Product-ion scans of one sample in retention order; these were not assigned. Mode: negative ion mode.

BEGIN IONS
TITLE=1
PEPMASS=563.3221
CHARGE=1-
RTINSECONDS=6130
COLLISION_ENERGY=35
163.0683 19
255.3080 100
269.0916 24
270.0591 28
431.3730 4
432.3240 7
519.8884 4
END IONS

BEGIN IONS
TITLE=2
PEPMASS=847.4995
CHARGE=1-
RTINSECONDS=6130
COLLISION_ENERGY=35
684.5192 7
701.5847 21
702.5422 100
703.5521 27
END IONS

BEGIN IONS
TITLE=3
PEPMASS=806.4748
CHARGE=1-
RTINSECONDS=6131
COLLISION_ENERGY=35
475.2873 7
626.2082 4
759.4449 100
760.4382 95
777.4319 7
788.0157 8
788.7828 5
END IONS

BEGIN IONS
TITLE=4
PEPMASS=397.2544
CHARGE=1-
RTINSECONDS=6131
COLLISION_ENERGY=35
151.0980 4
247.2689 4
256.1651 4
263.0131 7
271.0463 6
279.1647 8
310.8890 5
321.3458 7
325.4039 100
335.3265 22
337.3805 12
339.7425 11
343.3542 56
351.3582 4
353.4087 49
355.2678 8
359.2251 11
369.6617 14
377.3073 25
379.3705 75
END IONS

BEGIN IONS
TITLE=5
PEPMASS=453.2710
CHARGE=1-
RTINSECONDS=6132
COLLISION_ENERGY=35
407.3405 100
435.1918 5
END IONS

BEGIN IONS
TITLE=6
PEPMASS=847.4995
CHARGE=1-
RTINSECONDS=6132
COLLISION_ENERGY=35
684.6370 8
701.5840 22
702.5664 100
703.6198 23
END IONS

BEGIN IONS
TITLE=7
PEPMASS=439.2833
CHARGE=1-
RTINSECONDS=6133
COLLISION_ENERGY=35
271.1276 6
331.3681 9
379.4657 11
383.4312 4
395.3994 12
403.1496 25
412.6650 7
421.2208 100
422.0550 6
432.9238 6
END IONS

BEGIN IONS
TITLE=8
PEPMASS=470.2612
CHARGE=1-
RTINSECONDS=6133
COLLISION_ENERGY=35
407.3302 5
426.2449 100
451.3324 35
452.2974 18
453.4277 6
455.3672 6
END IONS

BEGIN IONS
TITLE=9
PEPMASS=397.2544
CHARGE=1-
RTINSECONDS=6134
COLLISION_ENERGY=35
279.3195 5
299.2826 4
313.3033 9
323.3738 5
343.3849 100
351.4093 13
353.1512 34
379.3495 48
380.0643 4
END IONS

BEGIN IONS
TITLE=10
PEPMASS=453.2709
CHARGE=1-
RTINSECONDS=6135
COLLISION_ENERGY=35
407.3562 100
435.1875 4
END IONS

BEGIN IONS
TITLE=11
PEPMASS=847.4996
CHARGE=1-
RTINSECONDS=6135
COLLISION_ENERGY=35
684.5375 7
701.5367 21
702.5635 100
703.6009 28
END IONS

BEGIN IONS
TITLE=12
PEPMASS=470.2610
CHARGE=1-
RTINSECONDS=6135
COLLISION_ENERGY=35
299.2953 4
407.3972 6
409.4828 4
425.7182 12
426.3282 100
451.4166 51
452.3341 27
453.2752 10
END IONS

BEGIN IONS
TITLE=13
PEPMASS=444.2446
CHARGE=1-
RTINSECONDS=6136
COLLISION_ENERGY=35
149.1413 5
186.9045 8
283.1260 6
318.7555 10
353.4237 24
357.1888 12
363.4127 4
369.3286 21
371.4048 4
382.8753 12
398.3516 8
399.6831 15
407.3195 100
408.4112 50
411.4819 13
415.7664 6
425.3497 65
427.1790 12
429.1145 8
437.5183 8
438.5225 8
439.1978 7
END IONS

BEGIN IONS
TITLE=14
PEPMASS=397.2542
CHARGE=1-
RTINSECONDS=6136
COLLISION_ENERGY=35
143.0831 6
256.1508 5
313.3790 28
327.3856 5
333.2562 4
335.3948 23
343.3787 100
351.4231 7
353.4271 34
361.2353 9
369.2087 4
377.3655 8
379.3587 69
END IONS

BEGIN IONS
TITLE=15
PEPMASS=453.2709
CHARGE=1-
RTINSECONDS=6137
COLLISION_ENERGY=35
407.3762 100
434.9146 4
END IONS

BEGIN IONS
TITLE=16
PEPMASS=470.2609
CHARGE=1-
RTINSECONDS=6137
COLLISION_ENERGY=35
232.2346 4
409.4163 8
423.5000 4
425.3712 12
426.3651 100
439.3508 7
441.6841 8
451.4325 69
452.4103 29
453.3120 9
455.1205 6
END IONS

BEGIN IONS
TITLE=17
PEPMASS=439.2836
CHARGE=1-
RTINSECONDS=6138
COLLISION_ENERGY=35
248.9510 5
273.1779 8
340.7470 4
376.7290 7
384.0623 5
403.4673 15
412.1386 11
421.2887 100
423.1637 6
END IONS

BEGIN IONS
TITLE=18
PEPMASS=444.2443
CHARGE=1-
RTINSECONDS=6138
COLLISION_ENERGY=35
136.0962 8
245.1143 10
261.1690 10
290.0517 10
300.9626 9
354.3989 26
364.0243 21
367.6843 13
387.4254 100
388.4054 9
389.3546 21
390.4272 16
396.0914 8
400.3406 23
401.3928 15
406.0829 13
407.3330 64
408.2473 84
425.4103 25
426.3687 29
429.2921 13
437.2648 14
END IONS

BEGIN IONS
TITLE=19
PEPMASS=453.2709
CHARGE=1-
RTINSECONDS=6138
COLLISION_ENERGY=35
407.3603 7
408.3705 100
END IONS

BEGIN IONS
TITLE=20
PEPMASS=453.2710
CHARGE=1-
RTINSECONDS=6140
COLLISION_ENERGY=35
408.2757 100
END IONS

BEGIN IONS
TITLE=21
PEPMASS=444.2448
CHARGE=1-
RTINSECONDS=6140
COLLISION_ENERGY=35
205.2379 7
279.1617 9
284.1510 7
290.2978 6
325.3893 9
341.2188 10
353.4185 11
354.3858 38
363.1320 8
385.1287 8
387.4453 96
390.3160 15
397.4226 15
401.4585 10
407.2290 14
408.3889 52
416.3136 12
425.3478 100
426.3118 35
427.5087 17
429.2997 34
430.2924 25
END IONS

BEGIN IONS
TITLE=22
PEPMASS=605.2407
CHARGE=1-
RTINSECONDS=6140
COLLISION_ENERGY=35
269.1777 9
529.3140 100
563.3867 5
573.2058 30
END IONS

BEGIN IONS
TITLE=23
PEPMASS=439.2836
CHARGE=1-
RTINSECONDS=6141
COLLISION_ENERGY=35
237.2349 11
242.2401 6
253.2800 10
282.9628 5
295.1790 7
309.2592 11
311.0885 9
323.0741 5
337.2145 17
367.4530 18
370.2238 7
384.4414 8
385.4700 13
391.3093 8
395.3901 100
397.2497 5
399.4841 6
402.9704 10
421.4519 93
423.3069 7
425.1847 19
437.5014 10
END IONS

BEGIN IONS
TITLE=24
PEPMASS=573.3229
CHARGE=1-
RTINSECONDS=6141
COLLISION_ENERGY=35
519.5206 100
529.3851 17
END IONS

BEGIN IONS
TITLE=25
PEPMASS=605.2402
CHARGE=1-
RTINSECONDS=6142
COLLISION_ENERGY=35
529.3478 100
573.1035 31
END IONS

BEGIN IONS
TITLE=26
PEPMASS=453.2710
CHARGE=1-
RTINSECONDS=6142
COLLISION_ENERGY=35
407.3416 21
408.3484 100
436.1443 5
END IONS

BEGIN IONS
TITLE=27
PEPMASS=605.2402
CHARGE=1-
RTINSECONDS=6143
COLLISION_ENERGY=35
529.3571 100
530.3531 80
561.3111 5
573.1237 35
574.2200 21
END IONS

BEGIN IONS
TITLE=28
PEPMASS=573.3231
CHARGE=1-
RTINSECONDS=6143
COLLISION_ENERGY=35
519.4575 100
529.2958 35
555.5034 4
END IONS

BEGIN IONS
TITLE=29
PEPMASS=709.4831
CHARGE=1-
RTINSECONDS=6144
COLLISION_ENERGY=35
279.2599 100
387.4783 7
447.2288 13
END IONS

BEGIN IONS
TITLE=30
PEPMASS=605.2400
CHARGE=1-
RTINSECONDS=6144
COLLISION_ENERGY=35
529.3149 100
561.3131 4
573.1041 28
END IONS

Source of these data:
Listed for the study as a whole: Petroselinum crispum, blank sample
Instrument: LTQ-FT (Thermo Fisher Scientific)
Sample: treatment: cultivation shelf grown; organism: Petroselinum crispum; tissue: shoot; cultivar: Paramount
Study: LC-MS analysis of parsley
